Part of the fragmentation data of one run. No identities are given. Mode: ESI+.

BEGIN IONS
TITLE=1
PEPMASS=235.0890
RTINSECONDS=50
166.0619 4
162.1055 12
134.0587 5
110.0718 100
93.0441 6
83.0601 5
82.0543 4
70.0658 5
END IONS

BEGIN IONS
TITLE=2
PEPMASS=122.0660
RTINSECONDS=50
120.0804 22
108.0665 10
107.0721 59
106.0625 42
94.0637 6
92.0494 9
91.0565 6
82.0590 6
82.0523 26
81.0719 8
81.0502 9
81.0439 19
80.0537 15
80.0475 14
79.0542 34
78.0346 14
77.0399 100
53.0429 5
END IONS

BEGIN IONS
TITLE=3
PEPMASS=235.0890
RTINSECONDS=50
162.1032 13
134.0622 11
121.0398 4
111.0747 4
110.0717 100
93.0445 6
83.0603 4
82.0523 5
70.0642 6
END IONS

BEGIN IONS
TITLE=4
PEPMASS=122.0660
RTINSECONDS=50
120.0856 28
120.0765 20
108.0666 10
107.0761 55
107.0689 26
107.0625 16
106.0756 21
106.0650 100
94.0327 13
93.0601 18
82.0610 10
82.0519 10
81.0621 14
81.0461 14
80.0504 37
79.0540 81
78.0396 9
77.0384 49
END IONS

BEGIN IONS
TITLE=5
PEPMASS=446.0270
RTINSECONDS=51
401.1399 10
313.1347 7
311.9436 8
306.0883 8
305.0872 16
285.1476 6
281.1561 10
280.0976 7
254.9925 100
253.9946 8
252.9938 10
240.0231 9
236.9838 16
197.1398 13
177.0941 7
164.9931 8
160.0828 11
84.0516 6
END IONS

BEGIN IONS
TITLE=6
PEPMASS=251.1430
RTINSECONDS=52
210.0821 5
206.1597 5
206.1514 6
205.0941 6
178.1319 5
175.0854 5
152.0726 5
147.0463 22
136.0631 11
135.0435 8
131.0239 5
122.0975 100
121.0928 5
119.0507 9
86.1063 5
86.0991 4
84.0902 9
84.0827 67
END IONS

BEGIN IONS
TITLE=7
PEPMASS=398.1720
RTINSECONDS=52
370.1515 7
336.0871 10
281.1523 100
280.0542 7
271.1206 10
234.0905 9
215.1153 9
202.0853 13
186.0185 8
163.1082 7
157.0775 9
142.0957 7
132.1109 10
122.0611 8
112.0904 8
110.0792 9
86.1037 12
86.0951 18
END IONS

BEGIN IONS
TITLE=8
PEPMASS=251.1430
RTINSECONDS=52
251.1464 10
206.1623 7
206.1546 24
206.1217 11
172.1091 11
162.1160 8
162.0764 6
150.0700 10
147.0531 29
136.0602 11
130.0800 6
123.1020 20
122.0964 100
122.0651 6
120.0804 10
119.0475 16
84.0822 91
84.0753 21
END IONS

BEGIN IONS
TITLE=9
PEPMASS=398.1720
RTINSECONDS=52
363.1696 11
337.1211 17
281.1479 100
269.1177 19
267.0906 11
254.1357 11
250.0904 9
240.0903 16
222.1083 9
222.0415 11
186.9965 12
181.0906 25
179.1153 10
178.0599 22
174.0607 10
148.0387 14
144.0478 12
137.0760 11
END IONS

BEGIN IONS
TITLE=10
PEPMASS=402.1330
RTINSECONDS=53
386.2006 13
345.1294 14
317.0216 12
307.1431 27
306.1130 21
264.0505 16
259.1234 22
256.9977 13
231.0284 13
227.0708 15
226.0751 100
225.1802 15
183.1174 13
177.1092 13
166.9981 11
136.9943 12
126.0552 18
121.9506 15
END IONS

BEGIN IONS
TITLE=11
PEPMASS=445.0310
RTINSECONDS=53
427.0465 10
331.0869 8
308.0984 6
303.9883 8
299.1828 11
290.1164 6
255.0637 9
255.0040 27
254.9903 20
252.9984 100
236.9876 11
208.9869 12
203.0441 6
202.0899 6
177.0960 8
141.0699 9
129.1028 7
86.0940 6
END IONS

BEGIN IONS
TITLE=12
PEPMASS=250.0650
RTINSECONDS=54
206.1551 7
177.1490 7
175.0804 12
174.0764 100
147.0447 6
136.0810 6
136.0638 7
133.0875 27
122.1029 18
122.0945 40
119.0481 11
119.0343 15
110.0287 32
110.0210 17
102.0564 6
84.0869 6
84.0824 22
68.0524 7
END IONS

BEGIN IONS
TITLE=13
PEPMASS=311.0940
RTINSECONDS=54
275.0892 6
266.1546 7
258.0813 5
184.0665 6
180.0965 8
179.1175 5
176.1175 7
146.0629 6
137.0800 4
136.0766 100
122.0995 5
119.0526 16
119.0441 11
94.0506 4
91.0541 13
88.0413 5
86.0948 6
77.0438 8
END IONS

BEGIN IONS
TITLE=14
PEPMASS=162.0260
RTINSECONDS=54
146.1030 13
144.0530 15
134.1062 17
134.0595 14
131.0636 11
118.0727 24
117.0430 21
116.0527 100
116.0468 48
105.0341 18
104.0497 10
94.0655 8
91.0535 16
90.0355 10
89.0413 18
86.0597 10
77.0388 8
76.0300 9
END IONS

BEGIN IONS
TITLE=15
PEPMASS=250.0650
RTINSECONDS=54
232.1074 6
206.1641 5
205.1129 7
204.0993 8
204.0820 8
186.1106 7
174.0785 100
147.0468 15
136.0613 12
134.0997 5
133.0897 17
128.0370 7
122.0969 27
119.0508 12
119.0341 17
110.0235 17
96.0514 6
84.0823 23
END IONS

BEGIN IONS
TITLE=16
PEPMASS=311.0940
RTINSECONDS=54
239.1308 4
219.0267 4
213.0909 4
212.1075 4
165.0495 4
137.0744 4
136.0841 24
136.0758 100
132.0521 4
122.0687 4
119.0493 13
104.0565 3
91.0572 12
86.0930 4
END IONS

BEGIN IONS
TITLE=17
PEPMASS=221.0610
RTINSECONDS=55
187.0415 10
177.0460 6
175.0815 8
161.0719 7
159.0661 11
158.0688 36
158.0572 60
157.0783 33
148.0688 8
145.0847 6
133.0523 12
132.0456 82
130.0737 16
130.0657 100
124.0421 10
119.0830 7
115.0556 6
91.0574 6
END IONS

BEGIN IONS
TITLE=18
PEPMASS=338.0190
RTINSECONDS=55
260.1154 18
238.1232 16
220.0926 20
220.0422 18
210.0704 21
176.1268 21
174.0195 25
162.0555 100
152.0590 21
150.0944 17
147.0638 17
134.0623 50
134.0542 32
134.0455 34
131.9937 32
116.0823 40
110.0770 17
88.0419 24
END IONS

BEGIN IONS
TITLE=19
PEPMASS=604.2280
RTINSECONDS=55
586.2191 10
515.1920 9
444.0552 8
443.1948 9
431.0811 9
424.2030 15
424.1915 40
412.1117 8
307.1258 7
300.0813 11
283.0479 8
262.1279 100
251.1082 8
244.1180 8
227.1075 11
216.1246 20
196.0979 11
128.0562 10
END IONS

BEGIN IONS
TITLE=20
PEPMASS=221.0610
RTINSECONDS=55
176.1031 14
176.0760 25
159.0695 14
158.1010 19
158.0663 70
158.0570 71
157.0731 46
134.1024 15
133.0470 18
132.0495 21
132.0440 56
131.0696 24
131.0541 14
130.0686 100
130.0576 32
124.0426 16
119.0904 14
118.0696 22
END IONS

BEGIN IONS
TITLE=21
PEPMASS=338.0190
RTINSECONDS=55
292.1654 10
260.0410 13
238.0843 24
224.0788 15
177.0114 16
176.1274 26
162.0576 100
160.0732 34
149.0249 12
149.0168 16
134.0626 38
134.0429 14
131.9909 42
116.0834 41
110.0727 18
105.9827 14
99.0186 34
84.0532 15
END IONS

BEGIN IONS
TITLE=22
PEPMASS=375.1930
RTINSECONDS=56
375.1889 29
260.1954 22
244.1605 57
201.1257 100
201.1176 28
185.0862 13
183.1184 25
170.0474 13
159.0838 20
156.1155 14
147.1178 26
147.1088 32
141.1019 19
130.0864 79
129.1080 53
114.0680 16
86.0987 30
84.0810 16
END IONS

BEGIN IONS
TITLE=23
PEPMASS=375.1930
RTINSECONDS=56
287.0768 18
260.2037 21
244.1555 44
244.1461 27
232.1197 21
201.1235 89
183.9887 18
183.1139 18
175.1271 24
173.1405 17
156.0616 13
147.1125 71
142.1222 14
130.0860 100
129.1058 13
118.0494 16
86.1010 19
84.0790 20
END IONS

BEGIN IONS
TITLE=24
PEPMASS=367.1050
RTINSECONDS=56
283.0971 68
210.0791 24
205.0861 58
200.0926 100
196.0582 18
188.0551 19
184.1073 18
182.0822 26
172.1051 18
170.0760 28
152.0700 21
143.0588 21
136.0771 18
135.0041 16
127.0367 25
122.0662 35
114.0559 41
111.0574 16
END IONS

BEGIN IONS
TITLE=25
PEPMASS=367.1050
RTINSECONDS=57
283.0935 52
281.1571 21
236.0827 27
228.0793 18
210.0817 74
205.0795 35
200.0919 100
196.0709 18
188.0593 35
180.0688 22
170.0788 16
164.0734 20
152.0707 35
152.0431 25
136.0698 21
127.0369 20
122.0628 24
114.0552 23
END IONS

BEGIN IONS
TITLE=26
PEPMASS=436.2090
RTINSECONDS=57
421.1977 17
374.2516 7
329.1647 7
305.1364 28
296.1376 10
295.1331 30
283.1309 100
265.1215 6
251.1143 6
246.1074 7
244.9871 6
225.0795 9
192.0688 7
154.1215 50
132.1086 9
130.0492 8
112.0739 7
86.0924 7
END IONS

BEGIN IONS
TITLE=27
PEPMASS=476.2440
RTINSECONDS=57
476.2461 5
353.2141 6
335.1550 10
312.1413 7
300.1186 5
298.0522 7
285.0782 5
273.0959 6
227.1077 7
216.1314 8
216.1149 5
215.1239 39
215.1118 100
165.0639 6
160.0720 6
129.1152 15
114.0676 25
96.0602 8
END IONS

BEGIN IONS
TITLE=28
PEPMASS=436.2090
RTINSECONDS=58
397.1067 12
392.1571 11
374.1713 11
337.1403 21
305.1364 65
304.0959 17
296.1353 12
295.1359 56
284.1321 11
283.1365 34
283.1265 100
230.1210 13
215.0826 18
205.1046 14
205.0948 11
201.9952 10
154.1238 69
132.1015 18
END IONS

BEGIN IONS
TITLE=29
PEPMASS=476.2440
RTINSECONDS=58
458.1397 4
447.1876 4
318.1198 5
286.0992 4
273.1247 6
246.0149 4
216.1098 7
215.1153 100
197.0875 4
187.0582 4
182.0816 5
138.0569 6
129.1059 5
118.0563 4
114.0718 13
114.0670 4
96.0578 4
86.0982 5
END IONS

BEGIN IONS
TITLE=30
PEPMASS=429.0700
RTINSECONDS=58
383.1848 9
373.1673 5
370.1229 6
351.2333 5
314.1068 6
298.1176 5
268.1714 6
244.0831 5
238.0451 7
238.0271 7
237.0324 100
219.0211 17
215.1187 11
189.1106 6
154.0564 5
153.0593 5
132.1004 7
132.0853 5
END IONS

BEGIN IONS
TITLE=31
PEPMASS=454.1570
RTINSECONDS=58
305.0771 35
279.1011 17
231.1212 16
231.0165 11
229.1287 14
229.1175 11
191.0865 10
179.1279 12
178.0809 12
146.0676 14
146.0586 17
146.0502 10
133.1097 11
132.1121 23
132.1015 100
97.0286 18
86.0991 32
86.0931 15
END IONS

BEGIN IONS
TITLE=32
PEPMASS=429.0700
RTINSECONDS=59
340.1241 10
339.1150 14
292.1197 16
254.1729 7
245.0832 7
237.0338 100
224.0959 7
219.0226 9
213.0974 7
194.0259 7
177.0956 6
176.0931 8
169.0676 13
160.9852 9
137.0882 6
132.1112 9
130.0508 9
82.0668 6
END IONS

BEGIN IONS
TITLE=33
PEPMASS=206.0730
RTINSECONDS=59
175.0889 4
175.0791 4
174.0787 100
160.1080 5
160.0424 4
159.0913 4
146.0940 5
146.0564 4
146.0444 14
145.0892 11
143.0588 4
131.0726 4
130.0647 3
122.0987 8
119.0346 10
107.0580 5
94.0632 4
71.0493 5
END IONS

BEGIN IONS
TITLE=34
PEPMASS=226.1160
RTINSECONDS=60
209.1291 63
181.1340 23
168.1066 17
167.0869 29
154.0818 20
154.0739 54
154.0641 19
150.0899 19
149.0668 20
139.0937 16
138.0546 16
136.0748 35
125.0788 38
125.0705 100
112.0787 44
106.0302 21
84.0803 27
70.0685 16
END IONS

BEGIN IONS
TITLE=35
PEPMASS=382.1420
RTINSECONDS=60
293.1530 37
289.0766 16
283.0942 16
281.1548 18
235.1468 23
233.1192 18
232.1200 100
222.1269 32
215.1230 24
214.1449 30
214.1091 27
188.0120 28
187.1167 19
186.1108 43
172.1119 24
136.0650 16
100.1115 15
84.0815 15
END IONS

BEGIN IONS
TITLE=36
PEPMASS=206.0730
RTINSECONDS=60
189.1045 11
188.1116 17
175.0869 14
174.0771 100
161.1055 9
160.1081 7
148.0653 7
146.0965 11
146.0829 13
124.0663 9
122.0936 9
122.0576 7
119.0447 10
119.0308 13
117.0576 11
116.0588 8
106.0669 7
67.0583 7
END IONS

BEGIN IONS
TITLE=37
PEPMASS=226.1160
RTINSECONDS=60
209.1250 24
169.0967 5
168.1101 7
168.1003 6
167.0853 11
154.0767 35
154.0685 8
153.0629 8
149.0774 7
125.0713 100
121.0754 8
112.0798 5
108.0859 14
108.0784 8
97.0287 10
84.0820 6
70.0700 5
70.0630 8
END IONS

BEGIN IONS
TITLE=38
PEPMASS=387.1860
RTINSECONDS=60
306.1482 7
306.1352 7
305.1343 100
287.1272 39
269.1136 8
251.1049 9
239.1137 7
233.0893 11
227.1081 14
227.0955 12
215.0942 7
209.0866 7
192.0979 7
191.0804 10
185.1659 7
137.0643 6
127.0432 7
100.1124 42
END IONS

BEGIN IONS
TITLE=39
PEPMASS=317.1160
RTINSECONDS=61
300.1356 15
300.1155 9
231.1443 13
227.1165 18
216.1042 10
216.0963 9
216.0861 9
187.0701 9
175.1362 15
160.0811 8
159.0888 10
158.0619 100
157.1396 14
147.1063 9
140.0452 68
115.0809 8
96.0609 9
95.0615 13
END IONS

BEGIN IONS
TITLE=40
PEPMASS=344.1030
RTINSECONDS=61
280.1254 27
260.0890 21
244.1244 29
213.0875 24
212.1283 21
195.0859 28
177.0978 33
170.0241 29
148.0952 21
148.0791 100
147.0442 33
131.0990 34
130.0575 27
129.1086 21
129.1018 23
128.0746 26
84.0453 20
70.0691 29
END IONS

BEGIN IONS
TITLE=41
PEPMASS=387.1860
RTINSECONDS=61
306.1494 8
306.1323 11
305.1534 13
305.1341 100
287.1288 19
269.1116 19
233.0940 11
227.0995 17
215.1057 12
209.0958 17
191.0768 9
175.1205 23
165.0781 8
150.0779 8
129.1028 8
100.1124 74
86.0975 10
70.0684 9
END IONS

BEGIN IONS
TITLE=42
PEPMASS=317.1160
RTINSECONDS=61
254.1658 19
240.0900 14
227.1230 54
216.0958 49
198.0996 31
158.0557 100
156.1175 12
149.0808 11
142.0527 14
140.0437 40
138.0959 14
124.1164 12
123.0882 17
102.0533 12
97.0623 11
86.0963 26
84.0442 11
74.0552 11
END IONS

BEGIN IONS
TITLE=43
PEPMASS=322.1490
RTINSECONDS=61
304.1654 12
286.1667 15
228.0946 13
201.1062 15
175.1166 39
149.0231 20
146.0610 100
130.1070 17
130.1008 16
128.0578 14
124.0388 11
121.0661 23
116.0709 12
116.0662 10
105.0000 10
102.0574 14
100.1129 22
84.0603 14
END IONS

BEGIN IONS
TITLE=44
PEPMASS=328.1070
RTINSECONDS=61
293.1230 22
265.1238 38
264.1256 100
246.1117 33
215.0595 17
173.1068 18
166.0936 17
153.0936 23
149.0251 16
146.1021 15
143.0562 16
132.0797 24
131.0515 17
129.0667 22
120.0857 22
120.0805 87
100.1109 23
93.0713 16
END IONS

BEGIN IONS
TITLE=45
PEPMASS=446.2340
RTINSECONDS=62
384.0149 11
350.1354 10
305.1034 10
305.0830 100
296.1249 14
271.1144 12
258.0641 9
257.0390 11
254.0000 11
253.0010 17
245.0718 10
222.9976 14
215.1367 10
187.1421 10
180.0683 9
177.1009 18
172.0959 12
100.1119 33
END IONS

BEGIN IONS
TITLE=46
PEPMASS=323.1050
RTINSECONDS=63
287.1734 33
281.1204 37
264.1006 14
257.0994 13
252.0792 19
204.0658 16
192.1015 15
175.1199 76
149.0277 26
149.0194 14
146.0615 100
136.0782 14
130.0992 32
116.0814 15
116.0751 18
116.0679 33
114.1009 16
70.0634 22
END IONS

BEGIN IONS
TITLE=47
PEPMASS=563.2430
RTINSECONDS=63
402.1633 4
400.0364 5
369.9870 7
347.0184 4
340.0951 4
303.0845 4
303.0049 4
301.1398 4
281.1527 5
274.0954 6
263.1678 29
262.1717 76
262.1605 100
244.1550 93
237.0358 9
230.1018 5
203.0858 4
100.1131 6
END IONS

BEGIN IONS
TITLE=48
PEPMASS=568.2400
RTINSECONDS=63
551.2452 9
550.2499 100
417.1475 9
406.2327 21
338.0737 9
289.1752 8
263.0521 8
262.1633 25
246.1398 13
245.1115 10
244.1646 59
244.1519 32
226.1452 27
212.1604 8
202.0202 8
178.1204 21
178.1041 7
101.1132 8
END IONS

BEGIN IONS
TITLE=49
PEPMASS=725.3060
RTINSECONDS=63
707.3375 10
608.0869 6
577.1052 6
559.1954 6
526.0643 6
424.0032 5
374.0236 12
345.0693 6
295.1623 7
263.1886 6
263.1762 10
263.1667 10
262.1739 58
262.1648 100
253.1624 7
244.1647 6
244.1516 34
232.9649 6
END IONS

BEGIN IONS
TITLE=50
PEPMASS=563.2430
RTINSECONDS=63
563.2447 8
445.2269 8
436.1086 7
424.1637 7
404.9969 12
307.1591 8
288.1523 7
263.1680 32
262.1651 100
245.1607 7
244.1590 68
244.1484 26
244.1077 6
226.0795 7
170.1204 7
128.0693 9
128.0598 7
100.1126 18
END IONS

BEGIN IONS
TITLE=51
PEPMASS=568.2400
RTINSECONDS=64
550.2491 67
506.0497 8
388.1948 7
379.1558 7
376.0931 11
376.0406 8
263.1602 7
262.1796 9
262.1649 38
253.1348 8
245.0257 8
244.1577 100
227.1503 17
226.1483 29
208.1293 7
178.1224 11
177.0986 7
100.1159 19
END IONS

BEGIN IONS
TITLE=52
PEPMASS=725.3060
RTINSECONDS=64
679.1152 11
606.0476 7
480.1837 11
465.1079 15
464.1258 17
463.0444 8
446.2144 11
393.0906 7
384.3843 7
364.0723 11
345.0618 9
328.0771 10
327.0309 9
281.1511 18
274.1059 14
262.1637 100
251.0768 14
244.1582 19
END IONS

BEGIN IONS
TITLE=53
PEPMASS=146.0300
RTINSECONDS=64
130.0650 6
129.0573 5
128.0586 23
128.0486 100
117.0553 7
110.0582 5
103.0566 8
101.0398 26
92.0561 5
91.0565 27
77.0366 23
END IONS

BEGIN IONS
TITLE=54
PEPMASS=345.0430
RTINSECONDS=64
230.0524 16
230.0356 12
214.1419 100
213.1061 9
209.0794 10
170.0225 22
165.0580 9
161.0891 10
160.1085 12
136.0764 11
132.0642 12
130.0520 12
124.0768 10
117.1016 14
100.1139 45
98.1031 13
85.0263 9
72.0831 11
END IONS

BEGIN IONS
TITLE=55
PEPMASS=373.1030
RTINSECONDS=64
314.1205 32
298.0877 33
239.0618 12
216.0607 15
215.0539 100
212.1008 20
199.0924 31
199.0728 21
174.0832 12
166.0857 12
154.9311 16
153.0773 17
132.1102 19
125.0482 16
119.0352 12
100.1131 23
86.1029 14
70.0696 13
END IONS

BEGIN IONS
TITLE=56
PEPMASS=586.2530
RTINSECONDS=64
569.2618 33
568.2583 100
509.1935 6
473.2304 6
453.1358 13
406.1688 6
367.0476 8
341.0240 8
330.0679 6
308.1163 5
262.1619 7
262.1335 10
244.1517 70
229.1272 5
226.1324 9
196.0985 8
100.1114 9
85.0307 7
END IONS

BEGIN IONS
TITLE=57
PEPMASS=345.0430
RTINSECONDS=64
327.1667 15
264.1123 13
253.1335 20
214.1439 100
176.0795 12
173.0887 11
170.0270 18
170.0179 14
148.0539 12
140.0777 14
126.0519 21
118.0616 16
114.0721 11
114.0566 11
113.0680 16
100.1184 33
100.1109 47
83.0882 11
END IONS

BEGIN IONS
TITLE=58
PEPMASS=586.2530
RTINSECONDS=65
569.2639 19
568.2640 100
455.0402 6
407.1276 7
387.1273 6
372.1974 8
325.0424 7
322.1267 8
307.1083 5
281.1544 10
246.1309 6
245.1637 6
244.1637 33
244.1495 30
228.1220 9
169.0520 8
112.1099 10
100.1151 10
END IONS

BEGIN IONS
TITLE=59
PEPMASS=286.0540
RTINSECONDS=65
259.1434 6
240.0777 100
229.1194 7
223.0752 8
222.0727 25
222.0598 40
208.1088 10
197.1089 8
196.1392 7
170.0801 6
158.0864 8
154.0973 10
127.0563 6
124.1169 9
124.1095 5
98.0606 6
97.0355 14
97.0280 10
END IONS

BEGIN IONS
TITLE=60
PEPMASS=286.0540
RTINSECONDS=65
246.0279 4
241.0854 11
240.0770 100
228.1308 6
223.1127 7
223.0781 11
223.0586 4
222.0689 44
211.0372 5
203.0828 5
185.0929 4
172.0934 4
169.0673 5
166.0923 5
163.0858 5
162.0877 6
154.0551 7
102.0553 4
END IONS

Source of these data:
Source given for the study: cover crops
Preparation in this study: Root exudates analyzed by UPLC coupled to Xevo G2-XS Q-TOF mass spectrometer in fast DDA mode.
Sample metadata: material: root exudate
Title: CoverCrop RootExudates LCMS/MS DDA
Accession: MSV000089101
